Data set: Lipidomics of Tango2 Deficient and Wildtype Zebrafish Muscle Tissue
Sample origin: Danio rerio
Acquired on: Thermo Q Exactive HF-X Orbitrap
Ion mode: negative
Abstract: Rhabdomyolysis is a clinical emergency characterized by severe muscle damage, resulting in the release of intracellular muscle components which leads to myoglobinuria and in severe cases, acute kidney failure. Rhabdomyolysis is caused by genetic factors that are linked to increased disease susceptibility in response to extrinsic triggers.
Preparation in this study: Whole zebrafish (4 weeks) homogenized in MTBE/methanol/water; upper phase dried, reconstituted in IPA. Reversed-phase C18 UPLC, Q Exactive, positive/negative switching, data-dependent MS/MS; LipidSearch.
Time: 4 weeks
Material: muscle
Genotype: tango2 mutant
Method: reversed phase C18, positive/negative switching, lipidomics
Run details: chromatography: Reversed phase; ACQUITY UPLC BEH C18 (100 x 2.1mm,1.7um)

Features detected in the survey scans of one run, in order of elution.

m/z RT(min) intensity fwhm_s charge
560.0427 3.50 3.8e5 41 -
1074.7160 3.50 3.4e5 7 -
269.2491 3.52 1.1e6 20 1
532.3421 3.52 1.0e6 19 -
979.5811 3.52 6.1e5 11 1
986.6256 3.52 4.3e5 15 -
494.3265 3.55 3.2e6 34 1
521.0223 3.55 3.0e5 58 -
264.9906 3.55 2.5e5 9 -
395.2476 3.57 2.9e5 22 -
332.9974 3.57 2.6e5 7 -
454.1167 3.59 3.1e5 10 -
441.3591 3.59 3.1e5 29 -
488.3475 3.59 2.5e5 11 -
512.1646 3.62 6.3e5 15 -
420.9903 3.62 2.7e5 20 -
841.5332 3.62 2.6e5 10 -
549.3099 3.62 2.1e5 11 -
349.2756 3.64 2.7e6 19 1
610.2046 3.64 7.7e5 16 -
500.1406 3.64 3.0e5 15 -
614.3103 3.64 2.8e5 5 -
246.9999 3.64 2.7e5 51 -
538.1129 3.66 1.1e6 12 1
429.1064 3.66 9.2e5 14 -
431.1034 3.66 5.5e5 18 -
553.3273 3.66 4.7e5 12 -
506.1302 3.66 4.1e5 12 -
573.3144 3.66 2.5e5 6 -
484.3326 3.68 2.1e6 18 -
383.3174 3.68 9.0e5 19 1
480.2992 3.68 4.5e5 8 -
542.1078 3.68 3.6e5 12 -
355.3222 3.68 3.2e5 27 -
994.6867 3.68 2.9e5 15 -
543.2985 3.68 2.7e5 11 -
809.0998 3.68 2.2e5 11 -
612.2021 3.71 4.7e5 15 -
436.0278 3.71 2.2e5 44 -
537.3536 3.73 3.5e5 17 -
813.0751 3.73 2.9e5 11 -
492.1468 3.73 2.8e5 14 -
437.1933 3.73 2.7e5 11 -
472.0889 3.76 5.9e5 14 -
474.0855 3.76 3.0e5 14 -
466.0535 3.78 1.1e6 16 1
528.1520 3.78 1.0e6 14 1
218.9044 3.78 9.4e5 34 -
488.1648 3.78 4.7e5 16 -
401.1431 3.80 6.1e5 14 1
464.3151 3.80 3.8e5 14 -
522.0708 3.80 3.2e5 14 -
862.5350 3.80 3.2e5 14 -
524.0687 3.80 2.5e5 11 -
455.1219 3.80 2.4e5 16 -
861.6254 3.80 2.3e5 18 -
283.1106 3.83 3.4e5 14 -
460.0647 3.83 2.3e5 11 -
460.1561 3.83 2.3e5 16 -
491.0488 3.83 2.1e5 14 -
514.1126 3.85 1.7e6 13 1
482.1294 3.85 7.6e5 13 1
862.6342 3.85 6.5e5 16 -
518.1068 3.85 5.2e5 17 -
489.2785 3.85 4.7e5 10 -
476.1399 3.85 4.7e5 11 -
423.3490 3.85 4.5e5 30 -
501.0162 3.85 3.2e5 71 -
409.1004 3.85 2.4e5 11 -
326.1879 3.85 2.4e5 35 -
405.1064 3.87 1.9e6 11 1
580.3638 3.87 6.3e5 26 1
498.1936 3.87 5.4e5 14 -
862.5804 3.87 4.9e5 10 -
440.1194 3.87 3.4e5 20 -
228.9895 3.87 2.3e5 55 -
340.2034 3.87 2.2e5 16 -
520.3418 3.90 4.9e5 27 -
218.9111 3.90 3.7e5 14 -
451.0188 3.90 3.1e5 108 -
431.2294 3.92 2.9e5 17 -
405.0160 3.92 2.8e5 56 -
415.0176 3.92 2.8e5 40 -
387.1937 3.92 2.7e5 13 -
481.3907 3.92 2.4e5 26 -
310.1779 3.92 2.3e5 13 -
297.1533 3.95 3.1e5 26 -
495.4065 3.95 3.1e5 16 -
861.5991 3.95 2.6e5 15 -
466.3312 3.97 1.4e6 16 1
526.3530 3.97 7.4e5 16 -
321.2108 3.97 5.9e5 16 -
439.3802 3.97 5.7e5 20 -
500.0682 3.97 5.4e5 20 -
221.8888 3.97 3.5e5 16 -
404.0924 3.97 3.4e5 7 -
455.3752 3.97 2.8e5 10 -
452.0992 3.97 2.4e5 12 -
599.0516 3.97 2.1e5 12 -
293.1800 3.99 2.1e6 19 1
